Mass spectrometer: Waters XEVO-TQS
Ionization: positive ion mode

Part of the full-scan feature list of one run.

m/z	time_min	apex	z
714.918	4.40	1.3e8	-
714.790	4.40	1.3e8	-
832.498	4.40	3.9e7	-
834.290	4.40	3.8e7	-
757.547	4.40	3.6e7	-
750.634	4.42	3.6e7	-
409.397	4.43	3.1e7	-
759.723	4.45	3.4e7	-
715.046	4.47	1.3e8	-
714.918	4.47	1.3e8	-
408.949	4.47	3.7e7	-
831.794	4.47	3.2e7	-
409.269	4.49	3.1e7	-
734.056	4.51	4.0e7	-
738.089	4.51	4.0e7	-
832.050	4.55	3.3e7	-
737.641	4.61	3.8e7	-
737.385	4.61	3.8e7	-
737.449	4.61	3.5e7	-
736.937	4.62	6.1e7	-
736.873	4.62	5.9e7	-
737.129	4.62	5.6e7	-
737.193	4.62	5.4e7	-
751.018	4.62	5.2e7	-
751.082	4.62	4.9e7	-
750.826	4.62	4.6e7	-
751.210	4.62	4.6e7	-
751.274	4.62	4.5e7	-
737.833	4.62	4.3e7	-
734.120	4.62	3.8e7	-
738.153	4.62	3.8e7	-
750.954	4.64	5.0e7	-
750.698	4.64	4.2e7	-
738.025	4.64	4.2e7	-
751.338	4.64	3.4e7	-
759.595	4.64	3.3e7	-
750.890	4.66	5.0e7	-
751.146	4.66	4.8e7	-
750.762	4.66	4.3e7	-
750.634	4.66	3.9e7	-
712.486	4.66	3.8e7	-
737.577	4.68	3.9e7	-
736.553	4.68	3.7e7	-
738.217	4.68	3.6e7	-
834.354	4.68	3.5e7	-
737.001	4.70	6.3e7	-
737.065	4.70	5.9e7	-
736.809	4.70	5.9e7	-
736.680	4.70	5.2e7	-
736.617	4.70	4.9e7	-
737.257	4.70	4.7e7	-
737.769	4.70	4.1e7	-
737.513	4.70	3.4e7	-
736.745	4.72	5.5e7	-
737.321	4.72	4.6e7	-
737.897	4.72	4.1e7	-
737.705	4.72	4.1e7	-
737.961	4.74	4.3e7	-
141.033	4.74	3.1e7	-
759.467	5.08	2.6e7	-
750.698	5.12	2.9e7	-
751.210	5.12	2.7e7	-
833.394	5.20	2.7e7	-
240.010	5.20	2.6e7	-
239.946	5.20	2.5e7	-
734.248	5.23	3.1e7	-
834.226	5.27	2.4e7	-
832.242	5.39	2.6e7	-
759.403	5.44	2.5e7	-
409.525	5.46	2.6e7	-
734.312	5.46	2.6e7	-
734.248	5.50	3.1e7	-
834.162	5.50	2.6e7	-
239.946	5.52	2.7e7	-
759.467	5.56	3.0e7	-
760.299	5.56	2.6e7	-
515.850	5.58	2.5e7	-
240.010	5.67	2.9e7	-
535.693	5.67	2.6e7	-
459.775	5.67	2.4e7	-
239.882	5.67	2.3e7	-
759.467	5.73	2.8e7	-
612.377	5.88	2.5e7	-
326.433	5.96	2.4e7	-
832.498	6.03	2.5e7	-
760.299	6.03	2.4e7	-
686.435	6.05	2.3e7	-
240.458	6.07	2.5e7	-
750.954	6.09	2.7e7	-
239.882	6.09	2.4e7	-
831.602	6.17	2.4e7	-
833.586	6.17	2.4e7	-
694.564	6.19	2.6e7	-
750.826	6.32	2.8e7	-
751.018	6.36	2.7e7	-
750.954	6.38	3.0e7	-
751.146	6.38	2.5e7	-
240.458	6.38	2.4e7	-
536.269	6.38	2.2e7	-
833.714	6.40	2.6e7	-
409.525	6.40	2.4e7	-
834.162	6.40	2.4e7	-
750.762	6.40	2.4e7	-
831.602	6.43	2.3e7	-
694.564	6.49	2.6e7	-
737.001	6.49	2.3e7	-
408.693	6.59	2.8e7	-
239.946	6.59	2.7e7	-
833.586	6.62	2.6e7	-
834.098	6.62	2.4e7	-
239.882	6.66	2.3e7	-
760.299	6.66	2.2e7	-
831.602	6.72	2.3e7	-
409.525	6.80	2.6e7	-
760.299	6.83	2.5e7	-
535.629	6.87	2.5e7	-
833.778	6.91	2.5e7	-
750.826	6.91	2.4e7	-
832.306	6.91	2.3e7	-
240.458	6.97	2.7e7	-
409.525	6.97	2.5e7	-
751.146	7.02	2.6e7	-
737.001	7.04	2.3e7	-
459.775	7.08	2.4e7	-
515.850	7.08	2.4e7	-
715.302	7.10	2.9e7	-
734.312	7.14	2.5e7	-
513.801	7.18	2.5e7	-
535.629	7.27	2.2e7	-
750.890	7.29	2.7e7	-
536.269	7.29	2.7e7	-
750.698	7.29	2.4e7	-
833.906	7.35	2.4e7	-
686.435	7.35	2.4e7	-
535.693	7.39	2.5e7	-
833.714	7.39	2.4e7	-
751.082	7.40	2.7e7	-
751.146	7.40	2.5e7	-
833.842	7.40	2.3e7	-
303.644	7.44	3.0e7	-
750.826	7.46	2.5e7	-
734.312	7.54	2.4e7	-
751.018	7.58	2.6e7	-
833.970	7.58	2.5e7	-
409.525	7.65	2.7e7	-
694.564	7.65	2.6e7	-
734.312	7.67	2.5e7	-
326.433	7.73	2.3e7	-
833.906	7.77	2.7e7	-
612.377	7.77	2.5e7	-
715.366	7.79	2.3e7	-
831.602	7.82	2.6e7	-
751.146	7.84	2.6e7	-
750.826	7.94	2.4e7	-
832.306	7.94	2.2e7	-
513.801	7.96	2.3e7	-
834.098	7.99	2.3e7	-
834.034	7.99	2.3e7	-
751.082	8.05	2.8e7	-
326.433	8.07	2.6e7	-
612.377	8.13	2.4e7	-
760.299	8.15	2.5e7	-
751.018	8.17	2.6e7	-
734.312	8.20	2.4e7	-
736.937	8.20	2.2e7	-
612.377	8.26	2.3e7	-
240.458	8.28	2.8e7	-
459.775	8.28	2.6e7	-
834.034	8.30	2.5e7	-
833.970	8.30	2.3e7	-
694.564	8.32	2.3e7	-
759.467	8.34	2.6e7	-
536.269	8.34	2.3e7	-
239.882	8.36	2.4e7	-
760.299	8.38	2.3e7	-
832.306	8.39	2.4e7	-
833.842	8.39	2.4e7	-
750.890	8.53	2.3e7	-
833.778	8.55	2.3e7	-
535.629	8.57	2.5e7	-
750.954	8.60	2.4e7	-
686.435	8.62	2.5e7	-
833.970	8.64	2.1e7	-
751.082	8.68	2.5e7	-
831.602	8.70	2.4e7	-
327.394	8.72	2.6e7	-
737.001	8.76	2.3e7	-
750.954	8.79	2.3e7	-
833.714	8.93	2.3e7	-
535.629	8.95	2.3e7	-
833.202	8.97	2.3e7	-
513.801	8.98	2.3e7	-
833.842	9.10	2.4e7	-
834.034	9.14	2.2e7	-
734.312	9.16	2.6e7	-
833.778	9.16	2.3e7	-
833.970	9.19	2.3e7	-
833.906	9.19	2.3e7	-
832.306	9.19	2.3e7	-
612.377	9.25	2.6e7	-
751.082	9.38	2.3e7	-
750.826	9.40	2.4e7	-
694.564	9.42	2.6e7	-
750.890	9.44	2.4e7	-
712.550	9.44	2.4e7	-
327.394	9.46	2.6e7	-
737.001	9.46	2.3e7	-
834.034	9.46	2.2e7	-
833.842	9.46	2.2e7	-
833.906	9.50	2.4e7	-
459.775	9.54	2.6e7	-
832.562	9.56	2.3e7	-
535.629	9.57	2.3e7	-
750.890	9.67	2.4e7	-
751.082	9.67	2.3e7	-
750.954	9.71	2.6e7	-
834.034	9.71	2.3e7	-
694.564	9.77	2.4e7	-
686.499	9.80	2.2e7	-
751.018	9.86	2.3e7	-
832.306	9.90	2.4e7	-
